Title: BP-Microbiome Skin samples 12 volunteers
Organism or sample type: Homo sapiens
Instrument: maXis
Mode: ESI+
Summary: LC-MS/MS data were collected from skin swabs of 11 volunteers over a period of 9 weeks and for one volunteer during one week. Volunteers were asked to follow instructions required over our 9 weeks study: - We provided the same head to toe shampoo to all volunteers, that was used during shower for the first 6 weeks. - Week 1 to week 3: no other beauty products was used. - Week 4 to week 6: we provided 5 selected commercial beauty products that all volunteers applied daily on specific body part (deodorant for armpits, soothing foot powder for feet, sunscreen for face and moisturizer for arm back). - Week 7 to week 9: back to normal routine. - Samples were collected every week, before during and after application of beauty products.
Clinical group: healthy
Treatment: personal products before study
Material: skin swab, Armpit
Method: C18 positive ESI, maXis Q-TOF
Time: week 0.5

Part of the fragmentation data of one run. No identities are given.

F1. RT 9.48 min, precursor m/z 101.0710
<m_z>101.071 97.009</m_z>
<intensity>100.0 23.6</intensity>

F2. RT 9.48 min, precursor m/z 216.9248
<m_z>80.947 90.976 74.930 180.915 82.959 120.055</m_z>
<intensity>100.0 79.3 63.5 44.4 33.3 21.4</intensity>

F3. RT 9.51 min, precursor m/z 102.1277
<m_z>102.127 102.277</m_z>
<intensity>100.0 9.9</intensity>

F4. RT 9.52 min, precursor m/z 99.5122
<m_z>99.514 97.013</m_z>
<intensity>100.0 68.1</intensity>

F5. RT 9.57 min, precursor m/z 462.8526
<m_z>158.965 226.953 294.926 160.968 256.962 239.143 296.865 253.877 298.861 441.814</m_z>
<intensity>100.0 89.6 42.7 42.1 40.0 38.6 36.5 31.0 29.0 29.0</intensity>

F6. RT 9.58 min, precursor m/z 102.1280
<m_z>102.128 102.146 102.067</m_z>
<intensity>100.0 28.1 20.0</intensity>

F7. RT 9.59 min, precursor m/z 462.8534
<m_z>226.958 107.967 158.961 97.101 415.898 168.043 178.913 208.915 239.990 350.804</m_z>
<intensity>100.0 38.0 33.5 29.0 26.5 25.5 25.5 25.5 25.0 24.5</intensity>

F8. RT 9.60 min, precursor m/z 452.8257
<m_z>158.963 151.093 375.770 127.161 393.824 337.199 418.240 303.838 286.900 406.361</m_z>
<intensity>100.0 56.9 56.1 50.0 47.4 46.6 46.6 44.8 44.0 42.2</intensity>

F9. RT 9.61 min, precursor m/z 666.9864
<m_z>666.989 115.114 173.156 243.182 231.197 233.173 289.234 664.515 665.007 101.099</m_z>
<intensity>100.0 61.1 53.2 43.6 37.5 37.5 35.0 33.9 33.6 33.2</intensity>

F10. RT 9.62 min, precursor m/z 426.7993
<m_z>190.019 252.880 90.976 410.379 335.828 309.939 206.923 261.134 184.889 190.894</m_z>
<intensity>100.0 100.0 98.1 98.1 92.3 88.5 86.5 80.8 73.1 67.3</intensity>

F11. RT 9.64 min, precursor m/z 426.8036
<m_z>90.979 226.957 281.208 190.909 406.791 184.886 190.936 259.893 259.938 296.954</m_z>
<intensity>100.0 30.2 29.6 27.5 24.9 22.2 20.1 20.1 20.1 20.1</intensity>

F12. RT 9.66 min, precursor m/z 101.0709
<m_z>93.424 101.071</m_z>
<intensity>100.0 81.2</intensity>

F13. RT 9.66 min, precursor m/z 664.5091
<m_z>173.152 284.810 115.112 232.207 296.869 298.757 447.298 226.954 293.245 298.736</m_z>
<intensity>100.0 64.4 63.7 58.6 51.6 50.3 47.8 45.8 45.2 45.2</intensity>

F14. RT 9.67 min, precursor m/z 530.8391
<m_z>226.952 295.090 317.942 401.727 190.028 362.045 104.013 461.024 133.084 337.171</m_z>
<intensity>100.0 44.0 39.9 38.7 35.1 35.1 33.3 29.8 28.6 28.0</intensity>

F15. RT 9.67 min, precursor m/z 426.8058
<m_z>184.887 120.990 378.827 247.163 256.838 90.978 409.268 252.877 101.058 208.904</m_z>
<intensity>100.0 81.4 62.8 59.3 57.5 51.3 51.3 49.6 48.7 46.9</intensity>

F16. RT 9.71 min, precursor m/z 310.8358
<m_z>309.130 267.868 82.943 265.178 240.920 185.890 175.955 290.911 184.891 186.946</m_z>
<intensity>100.0 57.1 40.6 36.8 33.8 33.1 31.6 31.6 29.3 20.3</intensity>

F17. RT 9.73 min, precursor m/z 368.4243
<m_z>368.425 184.883 300.863 80.948 158.968 239.113 256.901 300.972 203.894 326.998</m_z>
<intensity>100.0 58.0 40.1 38.3 35.8 33.3 24.7 24.7 22.8 21.0</intensity>

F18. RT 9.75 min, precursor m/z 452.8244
<m_z>216.923 340.819 226.951 450.304 123.085 318.875 408.335 317.134 218.916 223.110</m_z>
<intensity>100.0 54.9 49.2 48.4 43.4 43.4 43.4 41.0 40.2 38.5</intensity>

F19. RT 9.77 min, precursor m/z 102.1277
<m_z>102.128 101.069 102.092 102.587</m_z>
<intensity>100.0 27.7 23.8 11.3</intensity>

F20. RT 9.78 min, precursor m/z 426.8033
<m_z>184.891 90.977 140.069 252.874 378.863 218.123 425.281 242.849 342.775 382.793</m_z>
<intensity>100.0 71.3 43.4 42.7 41.3 40.6 37.1 35.7 32.9 32.9</intensity>

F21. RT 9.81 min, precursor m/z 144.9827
<m_z>144.981 121.967 131.963 110.845 104.048 122.964 121.908 80.942 123.074</m_z>
<intensity>100.0 95.7 26.2 17.7 16.2 14.8 13.1 6.8 4.0</intensity>

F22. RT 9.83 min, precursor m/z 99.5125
<m_z>80.940</m_z>
<intensity>100.0</intensity>

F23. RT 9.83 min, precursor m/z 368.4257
<m_z>368.425 298.855 184.893 252.874 226.951 185.890 366.136 216.921 284.827 252.896</m_z>
<intensity>100.0 16.4 16.2 14.8 14.1 13.8 11.9 11.7 10.2 10.0</intensity>

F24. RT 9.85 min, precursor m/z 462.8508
<m_z>226.951 85.102 239.152 226.972 298.926 190.022 113.127 257.992 294.938 296.865</m_z>
<intensity>100.0 34.4 31.6 30.6 28.7 28.2 26.8 26.8 24.9 23.9</intensity>

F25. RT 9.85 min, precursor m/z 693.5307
<m_z>173.154 115.114 231.196 226.956 115.074 356.783 243.177 285.807 685.521 214.159</m_z>
<intensity>100.0 84.0 74.4 72.0 60.8 58.4 54.4 54.4 54.4 53.6</intensity>

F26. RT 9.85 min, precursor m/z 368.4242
<m_z>368.427 185.891 233.077 113.131 232.898 208.903 80.947 128.956 158.971 348.043</m_z>
<intensity>100.0 19.7 19.7 18.7 18.7 17.7 17.0 17.0 17.0 16.3</intensity>

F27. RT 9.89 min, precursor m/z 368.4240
<m_z>368.424 184.890 252.874 298.851 239.885 80.946 202.902 185.887 313.192 366.133</m_z>
<intensity>100.0 19.4 10.5 9.2 9.0 8.9 8.5 7.9 7.9 7.7</intensity>

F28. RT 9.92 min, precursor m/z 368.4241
<m_z>368.426 184.890 213.112 314.823 247.128 256.917 342.820 220.868 252.883 267.124</m_z>
<intensity>100.0 33.1 21.0 18.0 17.7 17.4 17.1 15.7 15.4 14.8</intensity>

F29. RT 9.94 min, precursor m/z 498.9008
<m_z>226.952 362.927 158.964 90.977 430.908 228.962 363.928 158.984 496.338 158.934</m_z>
<intensity>100.0 52.1 49.9 35.8 20.1 15.3 14.3 13.8 13.5 13.0</intensity>

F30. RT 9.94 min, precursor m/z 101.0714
<m_z>101.073 96.729 75.698</m_z>
<intensity>100.0 13.9 12.2</intensity>

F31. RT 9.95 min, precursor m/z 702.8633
<m_z>226.953 360.869 430.912 696.732 158.969 169.919 410.801 634.876 255.104 306.933</m_z>
<intensity>100.0 34.9 29.1 28.2 27.4 26.6 26.6 26.1 25.7 24.1</intensity>

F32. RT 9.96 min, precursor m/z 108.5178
<m_z>98.014 97.010 106.015 106.939 89.011 92.950 100.013 97.028 97.984 87.003</m_z>
<intensity>100.0 20.5 20.5 13.6 13.2 13.2 12.5 11.8 11.5 10.6</intensity>

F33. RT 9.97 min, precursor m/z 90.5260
<m_z>88.023 79.019 88.000 88.084 78.930</m_z>
<intensity>100.0 55.1 7.8 7.5 6.5</intensity>

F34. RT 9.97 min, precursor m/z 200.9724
<m_z>161.970 200.975 132.964 143.954 114.958 156.985 179.982 155.970 128.958 148.958</m_z>
<intensity>100.0 91.4 87.8 77.0 71.2 70.5 64.7 53.2 48.9 48.2</intensity>

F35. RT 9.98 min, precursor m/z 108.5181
<m_z>98.014 97.011 100.011 96.009 106.020 88.023 86.005 101.012 87.005 89.956</m_z>
<intensity>100.0 38.4 29.3 25.5 17.0 16.6 14.6 14.4 14.2 13.8</intensity>

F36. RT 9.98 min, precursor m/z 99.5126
<m_z>97.010 88.023 98.006 97.028 89.004 79.018 88.006 87.004 96.010 89.999</m_z>
<intensity>100.0 92.9 58.9 50.5 36.9 34.0 21.2 20.7 18.8 15.7</intensity>

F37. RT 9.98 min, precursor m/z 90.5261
<m_z>88.024 79.017 89.023 79.036 74.940 87.003 88.056</m_z>
<intensity>100.0 43.3 9.3 8.4 8.3 8.3 3.6</intensity>

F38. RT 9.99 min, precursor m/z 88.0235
<m_z>88.022 87.094 87.004 87.965 88.006</m_z>
<intensity>100.0 64.6 56.4 52.6 27.1</intensity>

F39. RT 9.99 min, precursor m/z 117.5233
<m_z>100.025 78.067 115.963 113.967 89.948</m_z>
<intensity>100.0 87.3 84.5 83.1 40.8</intensity>

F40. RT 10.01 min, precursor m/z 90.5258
<m_z>88.023 79.018 87.006 88.000</m_z>
<intensity>100.0 36.1 19.3 10.8</intensity>

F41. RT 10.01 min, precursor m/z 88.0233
<m_z>77.001 88.022 86.007 79.025 84.944</m_z>
<intensity>100.0 77.2 70.9 58.3 49.4</intensity>

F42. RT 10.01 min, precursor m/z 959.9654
<m_z>959.972 957.966 924.492 282.881 913.415 147.114 905.436 357.023 388.884 270.942</m_z>
<intensity>100.0 31.2 23.9 23.5 21.7 21.0 21.0 19.9 19.2 18.8</intensity>
